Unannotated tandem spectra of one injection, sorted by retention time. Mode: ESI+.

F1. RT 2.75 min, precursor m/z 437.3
++ (5-20%) | 83.6; 184.0; 279.1; 279.5; 288.0; 346.0; 370.2; 370.9; 376.8
++++ (above 50% of base peak) | 437.2

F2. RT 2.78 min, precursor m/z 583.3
+++ (20-50%) | 193.8; 234.0; 319.2; 345.0; 425.8; 463.3; 481.3; 535.9
++++ (above 50% of base peak) | 503.3; 583.2

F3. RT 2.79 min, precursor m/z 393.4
+++ (20-50%) | 128.9; 149.0; 233.7; 269.0; 276.2; 314.2; 318.2; 346.2; 365.2
++++ (above 50% of base peak) | 393.3

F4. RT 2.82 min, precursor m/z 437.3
++ (5-20%) | 348.2; 359.4; 431.6
+++ (20-50%) | 357.3; 358.4; 379.2; 397.2; 398.1; 437.2
++++ (above 50% of base peak) | 437.2

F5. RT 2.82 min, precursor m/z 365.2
++ (5-20%) | 204.9; 206.9; 363.2; 365.1; 365.2
+++ (20-50%) | 207.1; 210.1; 261.1; 292.6
++++ (above 50% of base peak) | 365.1

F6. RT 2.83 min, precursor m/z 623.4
+++ (20-50%) | 285.2; 287.1; 454.8; 507.3; 508.3; 525.3; 526.3; 581.1; 592.0
++++ (above 50% of base peak) | 525.3

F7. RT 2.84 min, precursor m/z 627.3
++ (5-20%) | 393.3
+++ (20-50%) | 113.8; 133.5; 415.2; 420.2; 420.9; 430.9; 439.2; 527.3
++++ (above 50% of base peak) | 627.2

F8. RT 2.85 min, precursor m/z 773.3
+++ (20-50%) | 297.0; 391.0; 477.1; 533.3; 657.1; 773.2
++++ (above 50% of base peak) | 164.9; 653.3; 653.3; 773.2

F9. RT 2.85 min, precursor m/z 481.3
++ (5-20%) | 416.8
+++ (20-50%) | 193.5; 229.4; 260.3; 383.1; 416.9; 417.1; 430.9; 457.1
++++ (above 50% of base peak) | 481.3

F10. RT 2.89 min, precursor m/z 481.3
++ (5-20%) | 155.0; 223.9; 243.0; 245.6; 251.9; 329.1; 335.1; 355.9; 371.8
++++ (above 50% of base peak) | 481.3

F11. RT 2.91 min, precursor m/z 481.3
++ (5-20%) | 125.0; 278.9; 308.2; 334.0; 375.1; 389.2; 402.0; 441.3; 481.2
++++ (above 50% of base peak) | 481.3

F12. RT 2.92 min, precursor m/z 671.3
++ (5-20%) | 101.1; 211.5; 288.9; 551.3; 606.8; 651.4; 671.0; 671.4
+++ (20-50%) | 552.3
++++ (above 50% of base peak) | 671.3

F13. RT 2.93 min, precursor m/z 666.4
++ (5-20%) | 561.8
+++ (20-50%) | 339.3; 347.9; 422.8; 468.8; 551.3; 570.3; 571.3; 584.2
++++ (above 50% of base peak) | 569.3

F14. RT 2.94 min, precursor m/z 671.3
+++ (20-50%) | 145.2; 161.0; 355.9; 369.9; 434.2; 500.9; 514.8; 551.3; 552.3
++++ (above 50% of base peak) | 671.3

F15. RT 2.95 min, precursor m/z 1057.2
+++ (20-50%) | 135.1; 273.2; 701.0; 792.7; 794.1; 944.1; 960.3; 994.5; 1019.9
++++ (above 50% of base peak) | 944.0

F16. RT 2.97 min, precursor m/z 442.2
+++ (20-50%) | 205.9; 261.2; 309.0; 348.9; 362.2; 391.2; 391.6; 392.1; 442.3
++++ (above 50% of base peak) | 442.1

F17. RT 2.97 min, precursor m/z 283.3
+++ (20-50%) | 215.8
++++ (above 50% of base peak) | 109.1; 181.2; 243.2; 244.2; 247.2; 252.2; 265.3; 270.9; 283.3

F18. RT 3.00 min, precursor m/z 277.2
++ (5-20%) | 275.2; 277.0
+++ (20-50%) | 135.0; 157.1; 215.2; 248.9; 261.2; 277.1; 277.2
++++ (above 50% of base peak) | 277.1

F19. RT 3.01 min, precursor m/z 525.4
++ (5-20%) | 498.6
+++ (20-50%) | 221.2; 260.1; 433.5; 450.0; 477.2; 500.5; 502.9; 508.0
++++ (above 50% of base peak) | 525.3

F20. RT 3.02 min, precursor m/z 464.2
++ (5-20%) | 369.0; 388.8
+++ (20-50%) | 194.1; 331.2; 413.2; 413.7; 413.7; 415.1; 444.8
++++ (above 50% of base peak) | 464.1

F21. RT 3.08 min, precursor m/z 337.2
++ (5-20%) | 277.2; 288.9; 301.2; 312.8; 335.1; 335.2; 337.2
+++ (20-50%) | 152.3
++++ (above 50% of base peak) | 337.1

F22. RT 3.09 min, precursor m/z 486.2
+++ (20-50%) | 391.2; 403.0; 425.9; 435.2; 435.7; 443.2; 471.4; 483.1; 484.1
++++ (above 50% of base peak) | 486.1

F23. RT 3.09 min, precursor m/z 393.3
++ (5-20%) | 302.9; 320.9; 327.2; 389.2
+++ (20-50%) | 153.0; 224.9; 351.2; 393.3
++++ (above 50% of base peak) | 391.1; 391.6

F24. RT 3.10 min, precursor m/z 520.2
+++ (20-50%) | 324.2; 349.0; 490.0; 499.5; 507.5
++++ (above 50% of base peak) | 460.2; 486.1; 486.6; 489.5; 507.5

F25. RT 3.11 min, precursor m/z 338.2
+++ (20-50%) | 131.4; 279.9; 299.3; 307.9
++++ (above 50% of base peak) | 107.1; 288.9; 321.3; 331.2; 336.3; 338.1

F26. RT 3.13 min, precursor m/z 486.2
+++ (20-50%) | 167.0; 236.0; 329.2; 395.7; 435.7; 443.7; 483.1
++++ (above 50% of base peak) | 406.2; 435.2; 486.1

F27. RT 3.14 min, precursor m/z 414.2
+++ (20-50%) | 398.8
++++ (above 50% of base peak) | 305.2; 318.3; 330.9; 340.9; 345.0; 363.2; 386.2; 396.8; 411.2

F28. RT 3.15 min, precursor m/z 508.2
++ (5-20%) | 395.7; 415.0; 457.7; 458.2; 505.2
+++ (20-50%) | 457.2; 457.7; 458.7; 505.7
++++ (above 50% of base peak) | 508.2

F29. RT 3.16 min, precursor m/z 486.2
+++ (20-50%) | 156.7; 282.9; 395.2; 431.2; 435.2; 435.7; 436.2; 442.3
++++ (above 50% of base peak) | 395.7; 486.1

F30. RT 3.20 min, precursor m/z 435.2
++ (5-20%) | 159.0; 307.1; 344.6; 384.7; 398.4; 412.1
+++ (20-50%) | 318.3; 384.2; 385.2
++++ (above 50% of base peak) | 435.2

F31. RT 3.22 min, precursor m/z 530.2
+++ (20-50%) | 327.1; 394.3; 479.2; 479.7; 479.8; 480.2; 480.7; 527.7; 528.2
++++ (above 50% of base peak) | 530.2

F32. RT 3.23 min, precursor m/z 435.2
+++ (20-50%) | 249.1; 320.0; 327.2; 334.2; 384.2; 385.2; 431.7; 435.3
++++ (above 50% of base peak) | 432.2; 435.2

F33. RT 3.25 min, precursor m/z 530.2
+++ (20-50%) | 250.2; 303.1; 339.8; 387.0; 479.2; 479.7; 498.5; 519.5; 521.5
++++ (above 50% of base peak) | 530.2

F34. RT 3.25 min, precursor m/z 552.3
++ (5-20%) | 442.5; 519.0; 527.0; 527.5; 550.7
+++ (20-50%) | 480.5; 501.2; 501.7; 528.0
++++ (above 50% of base peak) | 552.2

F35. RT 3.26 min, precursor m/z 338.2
+++ (20-50%) | 167.5; 210.6; 281.1; 293.2; 298.6; 321.2; 327.0; 331.2; 335.1
++++ (above 50% of base peak) | 338.1

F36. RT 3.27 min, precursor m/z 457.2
++ (5-20%) | 407.7; 408.7; 408.8; 414.3; 427.8
+++ (20-50%) | 406.2; 407.2; 454.2
++++ (above 50% of base peak) | 406.7; 457.2

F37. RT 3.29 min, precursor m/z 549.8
+++ (20-50%) | 450.7; 491.1; 502.2; 518.0; 527.0; 550.2
++++ (above 50% of base peak) | 450.2; 499.0; 501.2; 501.7

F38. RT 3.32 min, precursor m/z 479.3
++ (5-20%) | 212.0; 229.9; 424.7; 428.3; 428.7; 429.2; 429.7; 435.2; 447.7
++++ (above 50% of base peak) | 479.2

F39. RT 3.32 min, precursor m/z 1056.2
+++ (20-50%) | 114.1; 218.6; 440.0; 859.3; 870.7; 897.5; 924.3; 936.7; 944.5
++++ (above 50% of base peak) | 944.0

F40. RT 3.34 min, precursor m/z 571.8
+++ (20-50%) | 101.0; 154.2; 318.2; 373.9; 389.1; 521.2; 524.2; 541.2
++++ (above 50% of base peak) | 523.2; 523.7

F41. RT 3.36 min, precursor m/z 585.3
+++ (20-50%) | 179.1; 249.0; 491.8; 493.5
++++ (above 50% of base peak) | 170.0; 494.3; 494.8; 540.9; 545.2; 545.7

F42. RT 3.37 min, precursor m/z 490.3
++ (5-20%) | 283.1; 353.0; 439.2
+++ (20-50%) | 215.0; 254.1; 404.2; 421.9; 447.0; 450.7
++++ (above 50% of base peak) | 450.2

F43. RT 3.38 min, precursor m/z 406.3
++ (5-20%) | 210.1; 234.9; 308.9; 337.1; 339.2; 351.9; 395.2; 395.7; 397.8
++++ (above 50% of base peak) | 406.2

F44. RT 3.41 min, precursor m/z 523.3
++ (5-20%) | 481.0
+++ (20-50%) | 433.5; 434.0; 472.3; 472.8; 473.8; 498.5; 507.6; 520.2
++++ (above 50% of base peak) | 523.2

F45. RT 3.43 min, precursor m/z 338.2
++ (5-20%) | 198.0; 320.1
+++ (20-50%) | 193.5; 318.3
++++ (above 50% of base peak) | 173.1; 219.4; 320.0; 335.9; 338.1; 338.2

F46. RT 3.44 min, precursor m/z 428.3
++ (5-20%) | 294.0
+++ (20-50%) | 193.0; 367.2; 383.8; 384.3; 417.4; 425.2; 425.7; 428.6
++++ (above 50% of base peak) | 428.2

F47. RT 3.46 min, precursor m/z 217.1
+++ (20-50%) | 197.2; 213.0; 215.2; 217.0
++++ (above 50% of base peak) | 217.1

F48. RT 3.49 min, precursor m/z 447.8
++++ (above 50% of base peak) | 101.0; 173.1; 188.1; 189.4; 267.1; 286.2; 352.9; 395.9; 417.2; 438.4

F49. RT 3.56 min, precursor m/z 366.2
++++ (above 50% of base peak) | 133.1; 205.1; 223.1; 295.0; 300.9; 305.2; 340.2; 341.2; 364.3; 366.1

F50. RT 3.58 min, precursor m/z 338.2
+++ (20-50%) | 263.5; 293.3
++++ (above 50% of base peak) | 123.1; 185.0; 295.2; 337.9; 338.1

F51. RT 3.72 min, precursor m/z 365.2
+++ (20-50%) | 172.2; 231.7; 240.9; 264.7; 265.9; 285.1; 323.9; 363.2; 365.2
++++ (above 50% of base peak) | 365.1

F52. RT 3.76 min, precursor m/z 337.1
++ (5-20%) | 79.5; 135.0; 169.0; 233.6; 303.3; 335.2; 336.9
++++ (above 50% of base peak) | 337.1

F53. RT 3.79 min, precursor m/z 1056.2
+++ (20-50%) | 97.6; 299.2; 393.0; 627.4; 696.8; 800.4; 804.6; 848.8; 947.7
++++ (above 50% of base peak) | 944.0

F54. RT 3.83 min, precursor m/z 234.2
++ (5-20%) | 114.0; 128.5; 132.1; 173.5; 177.3; 187.1; 195.0; 216.2; 234.2
++++ (above 50% of base peak) | 234.2

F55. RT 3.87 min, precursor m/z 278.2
++ (5-20%) | 116.9; 175.1; 211.2; 236.1; 258.1; 261.1; 270.9; 278.2
+++ (20-50%) | 207.1
++++ (above 50% of base peak) | 210.1

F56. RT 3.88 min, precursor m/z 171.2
++++ (above 50% of base peak) | 127.1; 131.9; 171.1; 171.1

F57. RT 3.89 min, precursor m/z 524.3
+++ (20-50%) | 196.1; 336.5; 337.2; 338.1; 339.3; 424.5; 489.6; 507.5; 521.0
++++ (above 50% of base peak) | 337.1

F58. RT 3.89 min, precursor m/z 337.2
+ (below 5%) | 94.3; 124.3
++ (5-20%) | 98.0; 155.9; 222.8; 313.2; 335.2; 337.2
+++ (20-50%) | 210.1
++++ (above 50% of base peak) | 337.1

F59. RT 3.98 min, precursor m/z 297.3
+++ (20-50%) | 88.6; 135.0; 217.3; 233.1; 238.9; 267.0; 267.2
++++ (above 50% of base peak) | 257.3; 295.2; 297.2

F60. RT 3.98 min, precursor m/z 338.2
++++ (above 50% of base peak) | 128.2; 227.2; 245.3; 261.3; 285.6; 321.2; 331.2; 338.1; 338.1; 338.2

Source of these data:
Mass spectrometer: maXis
Preparation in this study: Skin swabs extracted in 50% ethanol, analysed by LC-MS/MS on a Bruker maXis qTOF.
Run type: standard
Material: beauty product
Title: 3D molecular analysis of skin surface Time Course -man-Face. MS/MS Data
